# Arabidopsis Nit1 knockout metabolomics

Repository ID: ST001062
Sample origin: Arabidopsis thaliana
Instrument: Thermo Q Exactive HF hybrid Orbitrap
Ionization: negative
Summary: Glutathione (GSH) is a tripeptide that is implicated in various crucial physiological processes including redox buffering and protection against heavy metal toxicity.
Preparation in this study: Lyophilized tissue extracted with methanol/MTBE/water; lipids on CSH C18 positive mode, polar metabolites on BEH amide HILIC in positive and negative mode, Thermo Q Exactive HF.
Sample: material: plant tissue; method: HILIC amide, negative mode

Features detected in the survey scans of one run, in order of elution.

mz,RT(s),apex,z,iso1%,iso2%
278.032,456,2.8e6,-,-,-
209.066,456,1.8e6,-,-,-
196.022,456,1.6e6,1,6,-
341.109,456,8.3e5,-,-,-
219.014,456,7.4e5,-,-,-
572.017,456,6.4e5,-,-,-
346.019,456,6.4e5,-,-,-
222.983,456,6.3e5,-,-,-
384.080,456,6.2e5,-,-,-
125.023,456,5.7e5,-,-,-
174.967,456,5.1e5,-,-,-
227.077,456,3.6e5,-,-,-
247.044,456,3.4e5,-,-,-
311.000,456,3.3e5,-,-,-
176.020,456,3.1e5,-,-,-
97.028,456,2.9e5,-,-,-
250.979,456,2.8e5,-,-,-
297.119,457,3.2e6,1,15,-
131.034,457,2.9e6,1,7,-
142.998,457,2.5e6,-,-,-
309.113,457,1.6e6,1,13,-
243.012,457,1.6e6,-,-,-
133.066,457,1.1e6,-,-,-
95.013,457,9.5e5,-,-,-
304.068,457,9.0e5,-,-,-
231.048,457,8.3e5,-,-,-
490.013,457,4.9e5,-,-,-
424.021,457,4.7e5,-,-,-
201.001,457,4.0e5,-,-,-
177.076,457,3.9e5,-,-,-
332.982,457,3.2e5,-,-,-
411.112,457,2.8e5,-,-,-
116.071,457,1.1e6,-,-,-
296.135,457,9.9e5,-,-,-
294.120,457,5.5e5,-,-,-
390.054,457,3.2e5,-,-,-
143.034,457,4.4e6,-,-,-
168.033,457,3.0e6,1,5,-
129.018,457,1.8e6,-,-,-
326.110,457,1.3e6,1,14,-
160.061,457,1.3e6,-,-,-
134.016,457,1.2e6,-,-,-
223.028,457,6.3e5,-,-,-
313.130,457,6.1e5,-,-,-
73.028,457,4.9e5,-,-,-
323.135,458,4.2e6,1,11,-
422.026,458,4.1e6,1,12,-
221.049,458,2.2e6,-,-,-
146.045,458,2.1e6,-,-,-
106.980,458,2.1e6,-,-,-
182.990,458,1.8e6,-,-,-
359.120,458,1.7e6,-,-,-
242.052,458,1.5e6,-,-,-
195.033,458,1.5e6,-,-,-
447.172,458,9.7e5,-,-,-
174.016,458,8.9e5,-,-,-
315.094,458,8.7e5,-,-,-
234.023,458,7.6e5,-,-,-
321.080,458,7.4e5,-,-,-
341.073,458,7.1e5,-,-,-
277.054,458,6.2e5,-,-,-
338.110,458,6.0e5,-,-,-
351.156,458,5.5e5,-,-,-
120.995,458,4.5e5,-,-,-
403.146,458,4.5e5,-,-,-
300.070,458,4.3e5,-,-,-
109.010,458,3.7e5,-,-,-
126.019,458,3.1e5,-,-,-
293.124,458,3.0e5,-,-,-
79.956,458,2.8e5,-,-,-
87.007,458,3.3e6,-,-,-
167.020,458,8.7e5,-,-,-
361.068,458,5.1e5,2,50,-
339.109,458,2.8e5,-,-,-
238.036,459,4.3e6,-,-,-
145.013,459,3.5e6,-,-,-
295.067,459,2.4e6,1,9,-
172.097,459,2.0e6,-,-,-
357.083,459,7.4e5,-,-,-
72.992,459,6.6e5,-,-,-
219.051,459,5.7e5,-,-,-
339.093,459,4.3e5,-,-,-
158.081,459,4.0e5,-,-,-
207.033,459,3.4e5,-,-,-
305.050,459,3.1e5,-,-,-
130.022,459,2.9e5,-,-,-
61.987,459,2.4e6,-,-,-
114.055,459,5.1e5,-,-,-
111.008,460,9.0e5,-,-,-
129.018,460,4.4e6,-,-,-
122.024,460,3.6e6,-,-,-
85.028,460,1.8e6,-,-,-
351.057,460,1.6e6,-,-,-
72.992,460,1.4e6,-,-,-
142.050,460,1.1e6,-,-,-
355.089,460,8.4e5,-,-,-
144.029,460,7.4e5,-,-,-
216.051,460,5.9e5,-,-,-
189.076,460,5.8e5,-,-,-
239.039,460,4.8e5,-,-,-
131.159,460,4.6e5,-,-,-
134.907,460,4.6e5,-,-,-
249.062,460,3.8e5,-,-,-
194.049,460,3.2e5,-,-,-
242.052,460,2.0e6,-,-,-
193.035,460,1.3e6,-,-,-
215.032,460,7.9e5,-,-,-
193.071,460,7.0e5,-,-,-
133.436,460,4.8e5,-,-,-
132.592,460,4.4e5,-,-,-
191.056,461,3.6e6,1,10,-
185.021,461,2.8e6,-,-,-
360.114,461,9.2e5,-,-,-
163.024,461,9.1e5,-,-,-
260.002,461,4.0e5,-,-,-
510.192,461,3.8e5,-,-,-
361.055,461,3.0e5,-,-,-
238.021,461,2.9e5,-,-,-
272.063,461,4.4e6,1,6,-
359.120,461,2.8e6,-,-,-
91.002,461,1.8e6,-,-,-
177.040,461,1.5e6,-,-,-
467.168,461,1.3e6,1,20,-
315.094,461,1.0e6,-,-,-
146.965,461,1.0e6,-,-,-
245.043,461,8.9e5,-,-,-
233.080,461,7.7e5,2,29,-
234.023,461,7.6e5,-,-,-
389.130,461,6.7e5,-,-,-
316.089,461,6.5e5,-,-,-
159.029,461,4.0e5,-,-,-
247.040,461,3.9e5,-,-,-
254.015,461,3.4e5,-,-,-
299.099,462,1.9e6,1,13,-
162.040,462,1.9e6,-,-,-
302.073,462,1.5e6,-,-,-
239.059,462,9.1e5,-,-,-
253.093,462,8.0e5,-,-,-
267.055,462,7.9e5,-,-,-
201.088,462,3.4e5,-,-,-
255.072,462,2.8e5,-,-,-
209.066,462,2.9e6,1,10,-
128.959,463,3.6e5,-,-,-
382.101,463,8.6e5,1,15,-
309.119,464,1.6e6,1,16,2
132.066,464,1.0e6,1,7,-
128.034,464,2.1e6,-,-,-
217.992,464,1.3e6,1,6,-
289.018,464,6.3e5,1,14,-
500.142,464,4.5e5,1,36,-
237.044,464,3.3e5,-,-,-
154.998,465,9.2e5,-,-,-
260.024,465,8.4e5,1,13,-
103.002,465,8.2e5,-,-,-
203.067,465,7.5e5,-,-,-
215.019,465,6.4e5,1,11,-
112.987,465,3.9e5,-,-,-
259.010,465,3.6e5,-,-,-
277.020,465,3.1e5,1,10,-
91.002,465,2.0e6,-,-,-
175.035,465,3.6e5,-,-,-
176.002,466,3.3e5,-,-,-
159.040,467,3.6e5,-,-,-
119.034,468,4.2e6,1,4,-
205.035,468,3.5e6,1,9,2
61.987,468,3.4e6,-,-,-
135.029,468,2.1e6,-,-,-
88.039,468,1.6e6,1,3,-
349.089,468,6.0e5,-,-,-
380.084,468,4.2e5,-,-,-
341.091,468,3.1e5,-,-,-
101.023,468,6.8e5,1,8,-
91.002,469,1.8e6,-,-,-
252.055,469,3.1e5,-,-,-
416.069,470,6.6e5,1,13,-
335.062,470,6.0e5,1,15,-
261.073,470,3.6e5,-,-,-
343.125,470,1.5e6,1,15,-
360.115,470,8.1e5,1,13,-
297.119,470,8.1e5,1,12,-
314.089,470,3.7e5,1,13,-
409.136,470,3.1e5,1,16,-
374.094,470,2.9e5,-,-,-
225.004,471,1.4e6,1,9,-
254.067,471,4.5e5,-,-,-
282.029,471,4.2e5,-,-,-
269.070,471,3.2e5,-,-,-
134.016,471,4.3e6,-,-,-
191.056,471,2.1e6,1,9,-
193.035,471,5.1e5,-,-,-
159.077,471,4.6e5,-,-,-
61.987,472,3.6e6,-,-,-
91.002,472,1.8e6,-,-,-
119.034,472,9.5e5,-,-,-
175.060,472,4.1e6,1,7,1
179.001,472,3.4e6,-,-,-
133.049,472,2.1e6,1,6,-
173.008,472,1.9e6,1,8,-
115.039,472,3.8e5,-,-,-
111.008,472,3.6e5,-,-,-
